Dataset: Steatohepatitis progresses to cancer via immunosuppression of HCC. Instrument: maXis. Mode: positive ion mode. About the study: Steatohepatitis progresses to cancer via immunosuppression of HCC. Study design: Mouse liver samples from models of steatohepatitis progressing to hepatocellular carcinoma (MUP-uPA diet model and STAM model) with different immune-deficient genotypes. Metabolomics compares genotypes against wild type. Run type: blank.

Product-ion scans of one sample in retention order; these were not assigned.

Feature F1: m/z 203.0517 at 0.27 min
strong (>30%): 203.0517
medium (5-30%): 84.0469 126.0553 129.1236 139.0573 145.0503 149.1358 155.9796 158.0122 158.1286 161.0276 166.0476 167.1080 168.0559 173.9645 174.9831 178.1095 186.0730

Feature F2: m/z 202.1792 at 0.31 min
strong (>30%): 202.1799
medium (5-30%): 102.0917 111.1195 141.0486 141.1304 144.0600 147.1410 159.9725 167.1194 169.1080 173.9873 175.1119 179.1234 184.9450 187.0676 187.1126 190.0507 195.9538

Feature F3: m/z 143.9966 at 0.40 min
strong (>30%): 84.9604
medium (5-30%): 83.0207 99.0452 116.9499 116.9802 125.9897 126.0983

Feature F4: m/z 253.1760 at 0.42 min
strong (>30%): 253.1785
medium (5-30%): 125.0975 135.1149 155.0084 163.0281 167.9984 170.1030 177.0385 192.9740 198.9729 199.0562 208.9546 228.9989 229.9440 247.1159 250.9429 251.0449
weak (<5%): 177.9578

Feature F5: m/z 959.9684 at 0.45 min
strong (>30%): 957.9968 959.9739
medium (5-30%): 172.0159 173.9715 361.9473 392.9154 397.1302 420.1828 434.0826 460.8362 539.9579 601.9455 604.2488 713.9582 791.6025 897.4681 902.9548 916.5828

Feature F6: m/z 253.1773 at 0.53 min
strong (>30%): 253.1775
medium (5-30%): 85.0643 112.0288 128.1137 146.9287 149.1314 153.1287 158.0138 163.0316 168.9442 184.9264 197.1216 198.9954 205.9915 217.1875 229.0332 230.0083 235.2042

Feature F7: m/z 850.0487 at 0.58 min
strong (>30%): 808.0002 850.0418
medium (5-30%): 299.9476 396.0416 433.9542 543.9657 563.9665 567.9092 675.9803 677.0706 808.9885 809.0454 809.9803
weak (<5%): 174.0366 441.9752 669.6902 771.0839 807.7915

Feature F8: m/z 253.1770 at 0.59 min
strong (>30%): 253.1766
medium (5-30%): 89.0641 95.0880 109.0939 138.9883 149.0137 158.9751 169.9353 176.9356 185.0109 192.0752 197.0854 198.9309 207.2059 215.1305 217.1878 219.0906 231.0131

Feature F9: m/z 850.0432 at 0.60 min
strong (>30%): 807.9988
medium (5-30%): 245.9349 432.9058 493.2462 537.0558 675.9796 807.8856 807.9279 809.0086 809.9960 850.0355
weak (<5%): 241.2286 274.9838 317.9696 319.9320 330.9502 353.8887 737.9980

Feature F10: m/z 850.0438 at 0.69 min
strong (>30%): 807.9988
medium (5-30%): 175.9879 243.9442 299.9306 319.9295 409.9671 412.9117 462.0002 543.9689 591.4084 655.9699 675.9815 693.9965 778.7147 809.0075 846.0090 846.2866 850.0468

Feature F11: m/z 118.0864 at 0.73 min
strong (>30%): 118.0888
medium (5-30%): 89.9659 98.9767

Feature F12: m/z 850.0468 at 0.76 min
strong (>30%): 807.9951 809.0127 850.0476
medium (5-30%): 115.0389 135.0091 175.0322 451.9577 520.5441 527.9948 569.1684 655.9721 660.5241 670.8279 675.9849 676.9910 698.1071 728.2463 810.0059

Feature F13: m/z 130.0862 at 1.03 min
strong (>30%): 130.0879
medium (5-30%): 84.9633 102.0937 106.9661 112.9853 118.0104 120.9788 127.0127
weak (<5%): 83.0499 102.9715 113.0608

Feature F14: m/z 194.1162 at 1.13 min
strong (>30%): 194.1188
medium (5-30%): 90.0561 102.9495 115.0223 130.9648 133.0420 136.0064 136.0209 151.0968 152.0423 153.9777 154.9308 164.9805 169.0048 170.1094 174.9913 179.0828 184.9931

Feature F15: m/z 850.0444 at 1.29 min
strong (>30%): 808.0038 809.0070
medium (5-30%): 164.9628 217.9566 290.9212 359.9381 379.2821 443.1858 541.9954 543.9700 602.7953 655.9816 662.0568 675.9882 676.9661 766.9301 780.7103 850.0545

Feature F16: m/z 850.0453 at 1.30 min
strong (>30%): 808.0065
medium (5-30%): 135.0040 164.9607 175.0233 186.0355 299.9304 325.0606 337.9604 364.8824 451.9400 469.9560 473.2661 655.9672 675.9800 807.8359 808.0953 809.0140 850.0459

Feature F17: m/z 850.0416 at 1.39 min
strong (>30%): 675.9743 807.9970 850.0485
medium (5-30%): 359.9454 368.9798 431.9759 451.9499 470.7897 476.8652 476.9800 493.2097 531.0727 563.1284 586.1797 627.9701 679.4185 807.8736 809.0030

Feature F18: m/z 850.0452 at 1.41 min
strong (>30%): 808.0035
medium (5-30%): 182.9676 243.9444 251.9671 317.8911 318.9272 348.8397 525.9124 563.9614 598.6219 675.9791 677.2457 726.9371 777.6971 809.0030 809.0424 809.9846 850.0439

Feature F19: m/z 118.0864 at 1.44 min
strong (>30%): 118.0877
medium (5-30%): 91.0527 94.8551 98.9733

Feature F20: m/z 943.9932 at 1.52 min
strong (>30%): 943.9958
medium (5-30%): 132.9906 135.0008 175.0322 215.0588 298.9421 552.9982 614.7983 618.9022 689.4283 696.6736 717.0360 720.9245 724.1187 776.7363 866.2479 870.9463 925.7529

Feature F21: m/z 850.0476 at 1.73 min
strong (>30%): 807.9873 850.0478
medium (5-30%): 115.0418 132.9844 173.9905 245.0699 245.9338 253.1691 255.9782 326.0036 359.9467 576.0143 617.7313 619.0076 643.0869 675.9796 758.9301 809.0147

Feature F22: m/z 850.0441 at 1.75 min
strong (>30%): 808.0042 850.0544
medium (5-30%): 120.9893 175.9869 185.9503 452.9263 493.2693 544.9857 564.9714 583.9817 591.0691 657.0702 675.9913 764.0834 807.7892 807.8449 807.9398 809.0346

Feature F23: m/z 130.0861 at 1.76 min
strong (>30%): 130.0877
medium (5-30%): 84.0823 84.9574 86.0981 92.0397 104.9868 111.0275 111.1091
weak (<5%): 120.0220

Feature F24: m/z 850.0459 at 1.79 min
strong (>30%): 808.0015
medium (5-30%): 155.9821 161.0204 306.9165 373.0997 484.9885 520.1823 541.4297 563.9723 600.9549 623.8949 650.1287 655.9634 675.9790 713.9423 759.0411 808.9984 850.0380

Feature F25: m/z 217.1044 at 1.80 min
strong (>30%): 217.1075
medium (5-30%): 97.1040 115.0420 133.9335 141.0511 150.9660 164.1488 169.9909 183.0991 188.0403 192.1362 193.0025 195.0176 197.9372 199.1380

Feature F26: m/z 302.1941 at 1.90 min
strong (>30%): 302.1978
medium (5-30%): 159.1143 208.0884 235.0633 269.2483
weak (<5%): 77.0375 84.0825 102.0895 111.1187 134.9396 188.0133 220.8495 241.0784 279.0766 282.0861 284.9268 287.0497

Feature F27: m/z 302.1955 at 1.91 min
strong (>30%): 102.0932 302.1956
medium (5-30%): 95.0881 96.9233 97.1020 102.0749 123.1194 128.9658 141.0731 147.0667 160.9399 190.9304 229.0761 242.1643 247.0871 260.9767 261.0315 263.9072

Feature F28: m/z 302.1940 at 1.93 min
strong (>30%): 102.0928 302.1927
medium (5-30%): 104.0986 123.1145 163.0437 173.0921 226.9720 259.2640 261.9854 295.9007
weak (<5%): 131.0414 155.1071 192.9228 206.9788 228.9909 283.1776 300.2913

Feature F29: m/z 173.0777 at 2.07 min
strong (>30%): 150.0147 173.0784
medium (5-30%): 84.9625 101.0257 104.0062 121.0098 125.9654 131.0026 131.9322 131.9975 139.1012 142.9516 146.0727 149.9579 155.1044 165.0067 167.0145

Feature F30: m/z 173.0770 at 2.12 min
strong (>30%): 173.0779
medium (5-30%): 97.1058 122.0196 130.9627 131.9970 135.0797 139.1129 149.9570 150.0156 155.1080 155.9823 161.0663
weak (<5%): 132.9575

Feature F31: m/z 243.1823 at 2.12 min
strong (>30%): 243.1815
medium (5-30%): 84.0798 99.9509 102.0910 123.1142 151.9996 152.0609 159.0461 159.9458 166.9429 183.1502 191.0469 199.0930 221.1564
weak (<5%): 201.9667

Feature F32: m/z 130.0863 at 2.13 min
strong (>30%): 130.0842
medium (5-30%): 84.0810 84.9593 113.0620 122.0188

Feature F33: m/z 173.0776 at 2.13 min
strong (>30%): 173.0775
medium (5-30%): 122.0484 128.1081 150.0143 153.0942 155.9776 157.9972 162.0015
weak (<5%): 87.0818 101.0720 131.9290 157.1168 170.9978

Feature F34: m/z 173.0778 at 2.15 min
strong (>30%): 150.0144 173.0761
medium (5-30%): 91.0257 121.0102 122.0130 125.9855 127.0980 130.0584 140.9520 149.9604 167.0042

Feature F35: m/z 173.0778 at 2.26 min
strong (>30%): 173.0795
medium (5-30%): 97.1004 125.9832 129.0885 132.9997 139.1082 150.0166 150.0522 154.1233 155.1041 157.1193 168.0074

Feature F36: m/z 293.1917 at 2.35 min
strong (>30%): 145.0515 193.1372 293.1909
medium (5-30%): 81.0726 145.1027 149.1352 172.9388 182.0762 197.0119 202.1124 203.1116 211.1053 222.9897 228.9588 257.1270 265.1578 266.9344 291.1948

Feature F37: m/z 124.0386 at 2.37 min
strong (>30%): 124.0393
medium (5-30%): 113.9647

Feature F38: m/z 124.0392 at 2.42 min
strong (>30%): 124.0392
medium (5-30%): 101.9872

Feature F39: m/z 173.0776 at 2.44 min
strong (>30%): 173.0781
medium (5-30%): 81.0691 121.9716 131.9761 132.0048 134.0067 139.0159 150.0144 154.0864 167.0665 168.0303
weak (<5%): 102.9738 108.9578 110.1073 113.9817 115.0392 155.1037 164.9874

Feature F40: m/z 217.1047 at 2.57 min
strong (>30%): 217.1050
medium (5-30%): 93.0713 132.9538 161.0762 161.1236 174.9912 189.9842 192.9839 199.1391 202.1429

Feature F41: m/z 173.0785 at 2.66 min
strong (>30%): 173.0768
medium (5-30%): 128.9856 139.1109 149.0039 150.0154 154.0832 165.0240
weak (<5%): 131.9312 131.9562 154.9980

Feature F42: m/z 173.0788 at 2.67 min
strong (>30%): 173.0771
medium (5-30%): 84.9592 118.9092 130.9942 131.9284 131.9977 139.0181 141.9598 143.9699 143.9985 148.9989 149.0618 149.9421 150.0161 155.1046 163.0913 167.0135

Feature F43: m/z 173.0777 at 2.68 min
strong (>30%): 173.0766
medium (5-30%): 80.9924 84.9587 100.9909 131.0877 131.9794 132.0044 139.0214 139.1112 143.0294 143.9762 149.0022 149.9374 149.9573 150.0146 156.1048 157.1202 167.9492

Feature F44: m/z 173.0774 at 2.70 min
strong (>30%): 150.0142 173.0786
medium (5-30%): 93.0714 125.9881 130.0611 132.0019 139.1154 150.9644 154.0749 154.9662 167.0148 168.9517
weak (<5%): 149.9405 149.9913

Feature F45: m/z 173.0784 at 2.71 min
strong (>30%): 173.0767
medium (5-30%): 130.0154 139.0213 150.0155 150.0659 157.1259 161.0642
weak (<5%): 79.0237 90.9475 148.9997 155.9671 161.0264 167.9488

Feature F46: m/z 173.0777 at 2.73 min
strong (>30%): 173.0770
medium (5-30%): 111.1183 112.0762 122.0188 128.1077 129.0580 132.0085 149.0201 149.9383 150.0119 153.9548 155.9737 157.1208 158.9927 167.0089 170.0418

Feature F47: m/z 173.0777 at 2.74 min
strong (>30%): 173.0779
medium (5-30%): 112.9811 131.9282 132.0034 137.0582 143.9915 149.9830 150.0116 154.9692 155.9768 168.9747 171.0680
weak (<5%): 104.0083 149.9388 158.1415

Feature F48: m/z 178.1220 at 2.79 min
strong (>30%): 178.1249
medium (5-30%): 119.0448 130.9823 131.0677 136.0708 140.9975 150.0067 167.0278

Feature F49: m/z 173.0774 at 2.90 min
strong (>30%): 173.0780
medium (5-30%): 104.0090 109.1067 110.0961 122.0187 126.9719 130.0615 131.9423 132.0030 142.0743 143.9949 150.0141 156.0567 156.1012 158.0788 162.0663 167.0111
weak (<5%): 167.9486

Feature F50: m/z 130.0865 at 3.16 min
strong (>30%): 130.0877
medium (5-30%): 84.0858 88.0386 88.0790 111.1183 112.0139 123.9210 126.0534 127.0339

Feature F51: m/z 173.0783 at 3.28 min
strong (>30%): 173.0799
medium (5-30%): 122.0231 143.0626 143.9982 149.9423 149.9568 150.0150 150.9835 157.1194 167.9488 167.9702
weak (<5%): 142.0396

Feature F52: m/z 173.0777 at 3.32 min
strong (>30%): 132.0058 173.0788
medium (5-30%): 83.0869 97.1043 131.9230 145.1049 149.9954 150.0165 151.1013 154.9264 155.1052 167.9486
weak (<5%): 139.1145

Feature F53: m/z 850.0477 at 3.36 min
strong (>30%): 808.0143 809.0200
medium (5-30%): 194.9453 245.9222 269.9368 354.8681 359.9455 391.9688 432.9520 440.0443 460.9742 461.1953 513.4306 546.8880 603.0649 675.9781 709.3150 772.9462

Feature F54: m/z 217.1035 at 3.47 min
strong (>30%): 217.1002
medium (5-30%): 131.0046 135.1164 137.9864 140.9979 145.0772 162.0701 174.9440 176.9511 177.0110 183.1162 192.9652 193.9256 196.0136 200.1130 200.1948 208.0271

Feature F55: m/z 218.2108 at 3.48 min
strong (>30%): 218.2117
medium (5-30%): 79.0257 123.0764 138.1099 148.0726 153.0975 174.1942 189.0727 193.9631 201.1523 206.1207 207.2265

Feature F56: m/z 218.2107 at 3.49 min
strong (>30%): 218.2107
medium (5-30%): 86.0993 88.0765 89.0794 107.0908 130.0747 131.0021 158.0130 175.0315 177.0072 197.1194 205.1304 214.9516
weak (<5%): 176.9249

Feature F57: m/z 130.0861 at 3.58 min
strong (>30%): 130.0842
medium (5-30%): 86.0963 102.0942

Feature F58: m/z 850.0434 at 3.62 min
strong (>30%): 807.9994 809.0012 850.0447
medium (5-30%): 167.0679 210.9172 411.9402 413.1216 511.5307 543.9580 563.9550 601.9446 635.2581 653.0471 675.9789 677.0192 683.3334 810.0147 834.1390

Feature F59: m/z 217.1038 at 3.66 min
strong (>30%): 217.1065
medium (5-30%): 77.9280 112.9956 121.0004 131.0041 141.1611 148.9362 162.9869 177.0126 181.9846 182.1593 194.0073 195.0154 199.1273
weak (<5%): 125.0311

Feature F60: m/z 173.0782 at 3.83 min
strong (>30%): 173.0769
medium (5-30%): 94.0335 102.9625 119.0489 126.9777 132.9245 150.0159 161.0688 162.0748 169.9488
weak (<5%): 90.9044 115.0361 121.0073 132.0022 149.9344

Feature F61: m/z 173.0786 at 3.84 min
strong (>30%): 132.0057 150.0150 173.0783
medium (5-30%): 121.0049 122.0185 126.9062 149.0167 155.0006 161.0636 167.9667

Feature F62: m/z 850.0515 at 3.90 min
strong (>30%): 807.9956 850.0414
medium (5-30%): 166.8619 258.9533 339.1786 432.9325 474.5268 499.1436 584.9551 597.3481 655.9713 661.7892 672.8787 766.4478 807.8819 809.0137 810.0060 846.4186

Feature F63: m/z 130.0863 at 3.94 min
strong (>30%): 130.0877
medium (5-30%): 78.9981 83.0810 111.9725
weak (<5%): 88.9552

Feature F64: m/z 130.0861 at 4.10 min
strong (>30%): 130.0878
medium (5-30%): 75.0266 86.0988 98.9769 119.0154 121.9519
weak (<5%): 102.0779

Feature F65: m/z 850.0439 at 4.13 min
strong (>30%): 808.0042 850.0488
medium (5-30%): 136.9642 245.1143 319.9301 355.1956 438.9019 562.4461 563.9678 675.9349 675.9879 726.3007 727.4614 733.1263 756.9075 808.9846 809.0274 814.1646

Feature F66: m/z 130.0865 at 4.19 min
strong (>30%): 86.0987 130.0833
medium (5-30%): 74.9991 90.9499 95.0623 113.1413 119.0134
weak (<5%): 113.1233

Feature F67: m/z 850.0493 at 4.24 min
strong (>30%): 807.9979 850.0396
medium (5-30%): 79.1102 155.0048 236.9595 469.1692 499.1706 563.9639 588.1697 653.8275 655.9871 675.9739 694.0113 807.8713 808.9987
weak (<5%): 245.9435 380.1703 543.9495

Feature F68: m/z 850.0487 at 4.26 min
strong (>30%): 808.0026 850.0554
medium (5-30%): 235.9832 250.9061 255.0928 258.0728 261.1428 327.2297 350.7435 517.1758 582.9402 616.9886 655.9761 702.9103 809.0035 845.9392 847.3116 847.7460

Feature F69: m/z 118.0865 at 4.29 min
strong (>30%): 118.0877
medium (5-30%): 82.9125 95.0319 115.0361

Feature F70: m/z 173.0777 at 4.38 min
strong (>30%): 173.0786
medium (5-30%): 120.0254 132.0076 150.0138 150.9708 159.9640 167.9532 170.0679
weak (<5%): 128.8509

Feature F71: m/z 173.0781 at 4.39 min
strong (>30%): 173.0781
medium (5-30%): 89.0609 122.0143 132.0043 137.1364 150.0145 151.0156 165.1808 169.9923

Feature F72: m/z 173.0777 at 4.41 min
strong (>30%): 173.0777
medium (5-30%): 109.1044 132.0030 146.0384 149.9344 150.0141
weak (<5%): 122.0139 127.0750 131.0022 153.9544

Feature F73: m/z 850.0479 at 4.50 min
strong (>30%): 808.0007 850.0538
medium (5-30%): 164.9573 215.9666 269.9473 299.9207 336.9224 340.9263 403.1724 411.9469 510.1503 561.9804 563.9606 597.2573 613.0157 621.0718 623.2884 809.0040

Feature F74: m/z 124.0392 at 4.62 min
strong (>30%): 124.0392
weak (<5%): 121.0751
